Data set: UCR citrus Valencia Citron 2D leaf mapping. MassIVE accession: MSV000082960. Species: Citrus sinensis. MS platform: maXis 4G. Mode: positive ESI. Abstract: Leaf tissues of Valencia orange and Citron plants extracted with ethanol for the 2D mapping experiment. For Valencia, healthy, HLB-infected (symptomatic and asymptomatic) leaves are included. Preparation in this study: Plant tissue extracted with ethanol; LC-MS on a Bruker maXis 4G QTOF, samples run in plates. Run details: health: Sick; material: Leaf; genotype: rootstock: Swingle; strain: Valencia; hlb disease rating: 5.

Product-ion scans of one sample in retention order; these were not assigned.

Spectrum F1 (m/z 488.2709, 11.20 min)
81.074:0.054 | 91.057:0.026 | 119.089:0.031 | 161.011:0.026 | 170.996:0.032 | 177.007:0.035 | 189.002:0.047 | 228.057:0.027 | 297.052:0.033 | 317.181:0.222 | 318.185:0.029 | 319.153:0.052 | 335.154:0.043 | 335.188:0.580 | 336.186:0.093 | 337.194:0.025 | 338.209:0.043 | 349.161:0.091 | 350.165:0.026 | 355.174:0.028 | 363.253:0.030 | 488.272:1.000

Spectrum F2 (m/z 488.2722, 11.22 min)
91.038:0.063 | 103.040:0.036 | 109.093:0.041 | 150.135:0.035 | 158.995:0.038 | 169.128:0.032 | 177.007:0.056 | 187.113:0.041 | 219.053:0.032 | 228.056:0.040 | 261.029:0.067 | 289.142:0.053 | 313.269:0.043 | 317.180:0.351 | 318.183:0.113 | 335.190:0.428 | 336.188:0.087 | 339.189:0.046 | 349.156:0.120 | 353.190:0.038 | 358.162:0.067 | 488.272:1.000

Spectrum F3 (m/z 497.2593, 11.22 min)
81.068:0.163 | 85.028:0.210 | 95.084:0.122 | 174.988:0.169 | 189.004:0.239 | 203.029:0.125 | 223.029:0.125 | 225.040:0.254 | 227.043:0.140 | 243.051:0.280 | 261.225:0.134 | 274.001:0.125 | 277.216:0.140 | 279.084:0.175 | 332.150:0.297 | 333.158:0.125 | 335.152:1.000 | 335.249:0.274 | 336.155:0.134 | 337.153:0.262 | 413.729:0.140 | 497.256:0.128

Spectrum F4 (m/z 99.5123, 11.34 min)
78.998:0.259 | 88.003:0.724 | 89.951:0.241 | 97.008:1.000

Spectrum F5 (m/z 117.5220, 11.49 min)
76.931:1.000

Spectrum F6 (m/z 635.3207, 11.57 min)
431.187:0.019 | 433.235:0.024 | 434.250:0.021 | 446.207:0.018 | 447.219:0.044 | 459.218:0.033 | 460.221:0.057 | 461.233:0.083 | 462.233:0.022 | 515.253:0.017 | 519.236:0.031 | 533.254:0.044 | 534.265:0.041 | 535.263:0.036 | 561.229:0.018 | 561.284:0.185 | 562.284:0.069 | 563.301:0.078 | 564.305:0.021 | 589.275:0.017 | 607.292:0.050 | 635.325:1.000

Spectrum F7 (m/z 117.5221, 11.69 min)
76.931:1.000 | 85.037:0.875 | 104.938:0.458

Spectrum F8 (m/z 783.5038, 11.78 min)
90.973:0.039 | 97.029:0.040 | 123.119:0.030 | 123.969:0.034 | 127.040:0.035 | 184.075:0.053 | 233.229:0.035 | 243.085:0.031 | 259.084:0.038 | 261.217:0.048 | 321.241:0.059 | 335.256:0.044 | 505.252:0.045 | 505.278:0.051 | 519.293:0.115 | 520.305:0.038 | 601.478:0.041 | 608.979:0.050 | 688.542:0.035 | 715.327:0.033 | 780.447:0.033 | 783.499:1.000

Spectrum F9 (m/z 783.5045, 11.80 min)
145.083:0.038 | 145.104:0.043 | 173.012:0.031 | 180.894:0.031 | 203.037:0.032 | 217.079:0.033 | 239.245:0.033 | 242.057:0.032 | 287.027:0.042 | 323.892:0.039 | 430.285:0.035 | 503.259:0.042 | 505.276:0.088 | 516.083:0.032 | 519.279:0.049 | 520.313:0.038 | 643.521:0.044 | 655.528:0.039 | 742.052:0.039 | 777.524:0.038 | 779.473:0.035 | 783.504:1.000

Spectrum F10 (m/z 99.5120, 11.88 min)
76.934:0.107 | 88.003:0.112 | 97.010:1.000 | 98.008:0.228

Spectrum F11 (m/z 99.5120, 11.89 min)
74.936:0.415 | 87.990:0.472 | 88.004:1.000 | 97.008:0.736 | 97.027:0.490

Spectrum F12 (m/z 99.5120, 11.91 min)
74.937:0.113 | 88.005:0.554 | 97.008:1.000 | 98.008:0.113

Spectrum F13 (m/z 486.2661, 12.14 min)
188.965:0.231 | 189.013:0.209 | 190.967:0.265 | 202.965:0.179 | 203.021:0.273 | 228.045:0.150 | 280.084:0.158 | 281.077:0.184 | 310.101:1.000 | 311.098:0.154 | 313.273:0.205 | 323.104:0.483 | 325.117:0.261 | 333.130:0.184 | 335.154:0.350 | 336.283:0.154 | 339.150:0.184 | 356.661:0.197 | 358.143:0.692 | 359.141:0.312 | 442.119:0.179 | 486.260:0.256

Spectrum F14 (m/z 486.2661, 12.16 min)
91.041:0.330 | 147.965:0.175 | 157.015:0.175 | 169.021:0.179 | 189.003:0.258 | 206.973:0.148 | 225.039:0.210 | 239.236:0.186 | 310.096:0.935 | 311.102:0.265 | 323.083:0.182 | 323.110:0.217 | 335.151:0.241 | 336.151:0.186 | 337.157:0.165 | 356.654:0.137 | 358.091:0.261 | 358.146:1.000 | 359.142:0.866 | 475.224:0.155 | 484.268:0.230 | 486.264:0.653

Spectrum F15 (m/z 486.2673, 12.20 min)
91.035:0.123 | 97.024:0.108 | 136.129:0.123 | 146.959:0.135 | 189.008:0.223 | 197.096:0.131 | 225.043:0.204 | 229.073:0.204 | 275.053:0.108 | 310.096:0.369 | 311.101:0.196 | 311.261:0.138 | 323.106:0.292 | 324.110:0.135 | 335.149:0.223 | 356.154:0.115 | 358.143:1.000 | 359.135:0.208 | 367.147:0.127 | 470.420:0.146 | 484.268:0.150 | 486.267:0.327

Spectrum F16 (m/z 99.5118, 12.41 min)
83.089:0.412 | 88.005:0.855 | 88.987:0.309 | 97.008:1.000 | 98.005:0.217

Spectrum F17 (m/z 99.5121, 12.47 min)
88.002:0.310 | 90.498:0.069 | 97.010:0.949 | 97.566:0.069 | 99.512:1.000

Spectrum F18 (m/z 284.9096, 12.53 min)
80.945:0.104 | 118.964:0.204 | 125.132:0.112 | 134.988:0.150 | 201.933:0.108 | 212.881:0.154 | 220.868:0.117 | 228.893:0.112 | 230.869:0.108 | 233.900:0.438 | 238.875:0.108 | 241.279:0.112 | 244.156:0.121 | 251.910:0.108 | 252.914:0.392 | 253.902:0.112 | 256.890:0.175 | 261.892:1.000 | 263.893:0.154 | 276.941:0.150 | 279.902:0.200 | 280.899:0.154

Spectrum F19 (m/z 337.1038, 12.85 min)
103.074:0.049 | 132.984:0.084 | 163.144:0.084 | 190.896:0.077 | 201.080:0.066 | 254.979:0.070 | 310.875:0.059 | 331.871:0.056 | 335.215:0.150 | 335.253:0.105 | 337.105:1.000

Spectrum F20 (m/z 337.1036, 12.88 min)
81.069:0.071 | 124.089:0.051 | 161.132:0.057 | 168.070:0.034 | 169.031:0.074 | 180.871:0.057 | 191.901:0.051 | 200.927:0.046 | 218.937:0.051 | 249.223:0.048 | 290.092:0.057 | 295.022:0.071 | 330.894:0.066 | 335.261:0.094 | 335.358:0.060 | 337.101:1.000

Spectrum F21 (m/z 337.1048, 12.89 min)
135.968:0.130 | 196.919:0.079 | 249.915:0.119 | 294.857:0.107 | 295.206:0.079 | 296.317:0.047 | 308.858:0.075 | 316.002:0.107 | 319.094:0.051 | 330.887:0.063 | 334.906:0.067 | 337.104:1.000

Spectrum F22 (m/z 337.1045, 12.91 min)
80.944:0.075 | 139.986:0.167 | 198.888:0.053 | 215.069:0.079 | 337.104:1.000

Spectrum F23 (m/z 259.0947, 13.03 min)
90.966:0.260 | 90.978:0.406 | 129.060:0.163 | 142.073:0.146 | 150.133:0.179 | 161.060:0.211 | 179.193:0.244 | 190.912:0.171 | 202.085:0.187 | 204.018:0.138 | 209.065:0.146 | 217.043:0.187 | 217.080:0.228 | 226.902:0.130 | 227.071:0.301 | 228.075:0.163 | 228.880:0.146 | 228.954:0.130 | 229.044:1.000 | 229.082:0.228 | 233.890:0.171 | 238.852:0.154

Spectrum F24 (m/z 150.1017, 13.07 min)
80.944:0.132 | 82.942:0.058 | 105.035:0.112 | 108.076:0.058 | 110.085:0.116 | 150.100:1.000

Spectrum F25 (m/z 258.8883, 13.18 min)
90.976:1.000 | 136.069:0.202 | 147.045:0.269 | 150.808:0.202 | 185.058:0.173 | 191.024:0.164 | 199.083:0.298 | 200.089:0.336 | 201.044:0.250 | 203.065:0.327 | 213.103:0.336 | 215.009:0.385 | 217.033:0.192 | 227.071:0.164 | 229.046:0.721 | 231.091:0.240 | 239.046:0.289 | 241.146:0.212 | 243.069:0.231 | 244.175:0.183 | 252.915:0.202 | 257.173:0.221

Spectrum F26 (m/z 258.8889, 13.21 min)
90.977:1.000 | 137.063:0.267 | 147.075:0.214 | 158.954:0.137 | 165.124:0.107 | 174.030:0.275 | 177.055:0.366 | 184.049:0.145 | 188.122:0.214 | 189.056:0.343 | 191.106:0.191 | 201.053:0.199 | 205.047:0.214 | 217.094:0.191 | 227.062:0.275 | 229.048:0.641 | 230.054:0.153 | 235.891:0.137 | 243.061:0.137 | 246.901:0.122 | 252.908:0.122 | 256.899:0.183

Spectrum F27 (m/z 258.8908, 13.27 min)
90.975:1.000 | 118.074:0.347 | 135.058:0.250 | 145.066:0.375 | 161.054:0.236 | 162.032:0.306 | 162.100:0.361 | 175.147:0.319 | 190.903:0.458 | 199.114:0.278 | 200.076:0.306 | 216.081:0.181 | 217.082:0.319 | 217.109:0.181 | 217.876:0.208 | 227.065:0.278 | 229.048:0.542 | 234.027:0.236 | 241.276:0.486 | 243.060:0.431 | 252.910:0.236

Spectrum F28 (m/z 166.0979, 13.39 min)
80.946:0.151 | 89.045:0.057 | 96.973:0.085 | 109.047:0.101 | 111.093:0.104 | 120.077:0.066 | 123.087:0.072 | 124.090:0.226 | 125.074:0.164 | 126.048:0.053 | 166.100:1.000

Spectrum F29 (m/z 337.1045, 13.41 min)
82.945:0.055 | 94.038:0.070 | 97.064:0.061 | 122.106:0.064 | 158.961:0.103 | 184.886:0.055 | 189.963:0.049 | 200.054:0.073 | 204.959:0.046 | 219.038:0.091 | 221.117:0.076 | 296.334:0.088 | 299.116:0.073 | 325.203:0.109 | 335.206:0.058 | 337.104:1.000

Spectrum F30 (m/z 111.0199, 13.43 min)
82.047:0.076 | 82.937:0.098 | 87.984:0.117 | 88.004:0.800 | 88.118:0.094 | 89.000:0.098 | 97.009:0.826 | 98.009:0.351 | 100.007:0.106 | 106.014:1.000 | 107.013:0.351 | 108.901:0.072 | 109.017:0.291 | 111.017:0.109

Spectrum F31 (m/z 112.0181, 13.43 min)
75.912:0.069 | 87.985:0.058 | 88.005:0.102 | 89.003:0.171 | 97.008:1.000 | 98.007:0.227 | 100.013:0.042 | 104.876:0.027 | 106.014:0.406 | 106.962:0.040 | 107.015:0.081 | 107.109:0.046 | 108.007:0.054 | 109.019:0.283 | 110.018:0.092

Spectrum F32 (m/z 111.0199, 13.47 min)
78.997:0.123 | 84.971:0.111 | 85.115:0.043 | 88.003:0.608 | 88.997:0.099 | 97.008:1.000 | 98.006:0.108 | 101.019:0.139 | 106.016:0.611 | 109.018:0.191

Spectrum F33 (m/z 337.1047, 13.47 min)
107.962:0.078 | 115.965:0.097 | 156.049:0.170 | 170.953:0.107 | 171.048:0.097 | 186.892:0.078 | 200.116:0.107 | 240.126:0.141 | 243.195:0.107 | 252.881:0.146 | 276.948:0.073 | 280.242:0.136 | 291.097:0.102 | 295.094:0.087 | 296.328:0.092 | 302.794:0.087 | 313.829:0.097 | 335.214:0.107 | 337.106:1.000

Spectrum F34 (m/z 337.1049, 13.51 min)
82.947:0.061 | 121.096:0.053 | 148.145:0.036 | 162.907:0.063 | 167.066:0.043 | 167.867:0.061 | 184.084:0.074 | 200.858:0.043 | 200.958:0.084 | 231.918:0.043 | 254.185:0.061 | 269.875:0.091 | 271.047:0.081 | 283.071:0.041 | 289.880:0.041 | 299.072:0.041 | 335.171:0.114 | 335.203:0.056 | 337.105:1.000

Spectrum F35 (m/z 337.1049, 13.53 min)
146.914:0.069 | 184.887:0.036 | 234.113:0.049 | 258.168:0.059 | 272.007:0.155 | 272.888:0.172 | 282.858:0.046 | 289.986:0.059 | 297.337:0.089 | 300.824:0.049 | 301.171:0.049 | 337.103:1.000

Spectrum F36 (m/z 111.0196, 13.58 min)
78.999:0.140 | 83.058:0.063 | 88.003:0.280 | 88.999:0.229 | 97.009:1.000 | 97.059:0.100 | 97.112:0.052 | 98.001:0.177 | 100.010:0.100 | 102.955:0.133 | 105.999:0.148 | 106.014:0.631 | 107.011:0.218 | 109.021:0.114

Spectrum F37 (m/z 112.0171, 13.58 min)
84.945:0.134 | 86.062:0.161 | 88.002:0.527 | 88.998:0.118 | 97.008:1.000 | 98.002:0.258 | 99.007:0.441 | 102.957:0.151 | 103.895:0.183 | 106.014:0.785 | 107.013:0.962 | 108.922:0.129 | 109.016:0.527

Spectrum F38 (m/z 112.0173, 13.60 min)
88.002:0.674 | 89.003:0.134 | 97.009:1.000 | 98.006:0.896 | 100.013:0.149 | 106.015:0.885 | 107.009:0.330 | 109.010:0.192

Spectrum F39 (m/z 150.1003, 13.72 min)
80.950:0.289 | 109.072:0.103 | 110.070:0.073 | 111.056:0.095 | 111.088:0.055 | 134.071:0.088 | 135.090:0.103 | 150.102:1.000

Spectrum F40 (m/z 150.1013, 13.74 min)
80.947:0.071 | 83.057:0.088 | 97.074:0.050 | 110.058:0.080 | 110.083:0.084 | 124.092:0.092 | 134.072:0.084 | 135.120:0.134 | 150.099:1.000

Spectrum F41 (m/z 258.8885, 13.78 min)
82.945:0.043 | 90.975:1.000 | 109.071:0.052 | 132.987:0.103 | 139.085:0.060 | 149.080:0.098 | 161.055:0.049 | 172.115:0.055 | 178.062:0.055 | 184.133:0.055 | 190.900:0.126 | 200.968:0.052 | 215.124:0.052 | 216.082:0.057 | 217.087:0.066 | 219.000:0.034 | 227.064:0.103 | 231.100:0.075 | 240.102:0.046 | 242.091:0.063 | 243.066:0.052 | 257.276:0.055

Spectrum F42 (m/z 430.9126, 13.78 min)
90.973:0.263 | 123.046:0.093 | 129.985:0.052 | 151.153:0.100 | 158.958:0.085 | 174.944:0.067 | 190.905:0.107 | 196.991:0.100 | 226.900:0.067 | 226.951:1.000 | 238.905:0.059 | 244.130:0.144 | 285.983:0.107 | 294.921:0.185 | 297.111:0.074 | 361.026:0.089 | 362.922:0.104 | 364.846:0.085 | 371.157:0.078 | 385.092:0.081 | 428.735:0.089 | 429.279:0.063

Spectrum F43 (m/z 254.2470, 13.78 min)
85.104:0.167 | 138.132:0.066 | 138.900:0.053 | 177.151:0.132 | 184.886:0.154 | 185.894:0.136 | 209.956:0.118 | 212.209:0.070 | 212.238:0.482 | 213.093:0.110 | 217.018:0.132 | 226.212:0.092 | 254.244:1.000

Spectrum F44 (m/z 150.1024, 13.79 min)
80.948:0.294 | 82.941:0.105 | 90.974:0.079 | 110.075:0.149 | 111.080:0.136 | 133.078:0.149 | 136.099:0.083 | 150.100:1.000

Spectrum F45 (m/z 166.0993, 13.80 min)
80.949:0.170 | 83.060:0.065 | 97.077:0.077 | 107.058:0.068 | 122.068:0.059 | 124.085:0.430 | 125.082:0.437 | 138.074:0.050 | 139.097:0.062 | 147.079:0.084 | 149.065:0.074 | 149.083:0.183 | 166.102:1.000

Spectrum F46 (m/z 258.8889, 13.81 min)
90.977:1.000 | 91.979:0.112 | 107.964:0.098 | 122.984:0.073 | 200.000:0.070 | 201.055:0.070 | 205.048:0.077 | 210.886:0.129 | 213.034:0.087 | 218.126:0.105 | 219.087:0.073 | 229.055:0.045 | 241.068:0.049 | 257.135:0.080

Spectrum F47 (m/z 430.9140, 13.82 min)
80.946:0.085 | 88.046:0.116 | 90.976:0.248 | 158.964:0.578 | 184.896:0.124 | 190.896:0.085 | 226.016:0.101 | 226.953:1.000 | 228.966:0.120 | 262.985:0.081 | 264.857:0.124 | 299.125:0.140 | 302.808:0.085 | 362.922:0.221 | 364.112:0.085 | 365.215:0.105 | 385.938:0.089 | 428.099:0.120 | 428.222:0.167 | 428.318:0.089 | 428.745:0.221 | 429.231:0.128

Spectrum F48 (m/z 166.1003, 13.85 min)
80.949:0.068 | 83.062:0.150 | 84.055:0.052 | 124.086:0.335 | 125.069:0.107 | 126.023:0.055 | 148.086:0.218 | 166.099:1.000

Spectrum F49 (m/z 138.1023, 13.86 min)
125.066:0.075 | 138.102:1.000

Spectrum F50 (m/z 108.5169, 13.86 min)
90.600:1.000

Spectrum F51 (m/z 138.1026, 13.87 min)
80.048:0.065 | 95.076:0.053 | 97.073:0.065 | 115.963:0.056 | 116.970:0.050 | 138.104:1.000

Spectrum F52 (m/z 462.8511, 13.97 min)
90.976:0.396 | 117.961:0.102 | 146.908:0.078 | 158.961:0.537 | 226.950:1.000 | 227.952:0.074 | 238.884:0.071 | 253.087:0.095 | 257.889:0.071 | 261.049:0.110 | 279.949:0.078 | 284.957:0.081 | 294.922:0.088 | 325.088:0.145 | 326.885:0.145 | 331.214:0.081 | 358.997:0.095 | 382.863:0.071 | 392.133:0.074 | 407.063:0.078 | 421.032:0.078 | 461.042:0.074

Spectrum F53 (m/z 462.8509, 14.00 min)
80.935:0.100 | 80.972:0.084 | 90.973:0.494 | 107.967:0.100 | 158.936:0.151 | 158.960:0.624 | 169.099:0.105 | 200.021:0.092 | 225.007:0.105 | 226.951:1.000 | 228.948:0.105 | 236.981:0.109 | 254.001:0.109 | 267.039:0.113 | 324.905:0.096 | 343.226:0.138 | 352.806:0.163 | 391.957:0.092 | 395.174:0.121 | 429.238:0.096 | 461.226:0.100 | 461.255:0.105

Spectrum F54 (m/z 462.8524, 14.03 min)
90.974:0.396 | 111.114:0.058 | 158.963:0.440 | 162.063:0.061 | 186.903:0.053 | 186.992:0.078 | 190.969:0.055 | 216.122:0.064 | 218.901:0.086 | 226.918:0.064 | 226.951:1.000 | 247.063:0.064 | 251.149:0.069 | 278.856:0.102 | 294.943:0.127 | 352.804:0.055 | 374.894:0.069 | 418.939:0.066 | 422.942:0.089 | 436.861:0.064 | 442.815:0.111 | 445.000:0.055

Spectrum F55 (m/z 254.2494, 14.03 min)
82.950:0.171 | 83.081:0.052 | 90.977:0.055 | 111.117:0.094 | 139.105:0.067 | 169.040:0.079 | 184.887:0.137 | 185.887:0.143 | 195.207:0.076 | 212.236:0.375 | 213.201:0.058 | 213.226:0.088 | 236.100:0.098 | 238.088:0.055 | 254.251:1.000

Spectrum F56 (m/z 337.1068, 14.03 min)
80.949:0.082 | 82.946:0.063 | 167.921:0.053 | 191.093:0.060 | 195.973:0.053 | 198.982:0.085 | 202.901:0.060 | 223.133:0.101 | 226.949:0.097 | 258.895:0.050 | 266.905:0.063 | 268.968:0.094 | 271.120:0.053 | 272.968:0.057 | 279.078:0.063 | 296.984:0.101 | 297.178:0.060 | 335.228:0.145 | 337.105:1.000

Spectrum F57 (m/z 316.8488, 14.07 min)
80.947:1.000 | 90.978:0.114 | 105.032:0.150 | 107.967:0.193 | 135.926:0.087 | 148.936:0.283 | 163.009:0.126 | 181.135:0.083 | 184.885:0.114 | 202.963:0.055 | 208.879:0.079 | 208.921:0.110 | 224.875:0.051 | 226.918:0.051 | 249.919:0.102 | 259.057:0.067 | 270.973:0.071 | 275.879:0.087 | 277.145:0.075 | 315.128:0.118 | 315.161:0.138

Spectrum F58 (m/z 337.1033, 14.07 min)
90.976:0.166 | 104.966:0.069 | 131.041:0.078 | 140.951:0.033 | 155.155:0.045 | 170.967:0.066 | 200.968:0.093 | 207.211:0.084 | 217.088:0.090 | 218.941:0.075 | 226.962:0.063 | 268.992:0.039 | 335.181:0.054 | 335.385:0.051 | 337.105:1.000

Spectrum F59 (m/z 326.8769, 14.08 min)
90.977:1.000 | 158.927:0.073 | 158.963:0.822 | 185.885:0.049 | 190.909:0.042 | 191.030:0.087 | 193.084:0.036 | 200.995:0.049 | 226.926:0.045 | 233.908:0.036 | 237.145:0.040 | 239.063:0.047 | 243.865:0.049 | 246.088:0.051 | 256.883:0.038 | 271.097:0.143 | 284.905:0.040 | 285.116:0.100 | 303.864:0.058 | 321.699:0.040 | 325.173:0.056 | 325.331:0.060

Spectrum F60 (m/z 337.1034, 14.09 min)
140.068:0.150 | 150.930:0.102 | 161.079:0.080 | 171.103:0.102 | 184.892:0.097 | 193.118:0.053 | 203.998:0.093 | 209.914:0.089 | 215.094:0.124 | 222.909:0.102 | 226.952:0.142 | 245.037:0.102 | 251.134:0.097 | 279.117:0.089 | 294.129:0.111 | 296.331:0.181 | 311.029:0.089 | 335.101:0.058 | 335.148:0.168 | 335.186:0.124 | 335.327:0.066 | 337.104:1.000

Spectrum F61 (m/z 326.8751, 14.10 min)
90.977:1.000 | 107.964:0.077 | 115.964:0.074 | 158.880:0.060 | 158.941:0.071 | 158.964:0.691 | 160.114:0.080 | 189.066:0.060 | 191.032:0.060 | 192.914:0.083 | 192.977:0.054 | 211.844:0.071 | 230.860:0.071 | 233.908:0.097 | 238.885:0.097 | 241.043:0.074 | 271.092:0.066 | 281.898:0.083 | 283.149:0.094 | 285.105:0.077 | 325.322:0.077 | 325.342:0.069

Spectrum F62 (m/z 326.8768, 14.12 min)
90.976:0.542 | 122.981:0.043 | 140.069:0.040 | 158.934:0.047 | 158.962:1.000 | 170.072:0.057 | 174.942:0.045 | 187.087:0.040 | 190.915:0.059 | 204.034:0.043 | 213.012:0.062 | 241.977:0.055 | 242.090:0.057 | 256.811:0.043 | 259.094:0.047 | 261.895:0.040 | 271.094:0.101 | 279.906:0.083 | 281.906:0.047 | 286.112:0.049 | 297.107:0.045 | 325.114:0.043

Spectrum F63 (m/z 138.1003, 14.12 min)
80.946:0.086 | 81.071:0.061 | 110.070:0.056 | 116.973:0.038 | 121.078:0.084 | 123.078:0.064 | 138.102:1.000
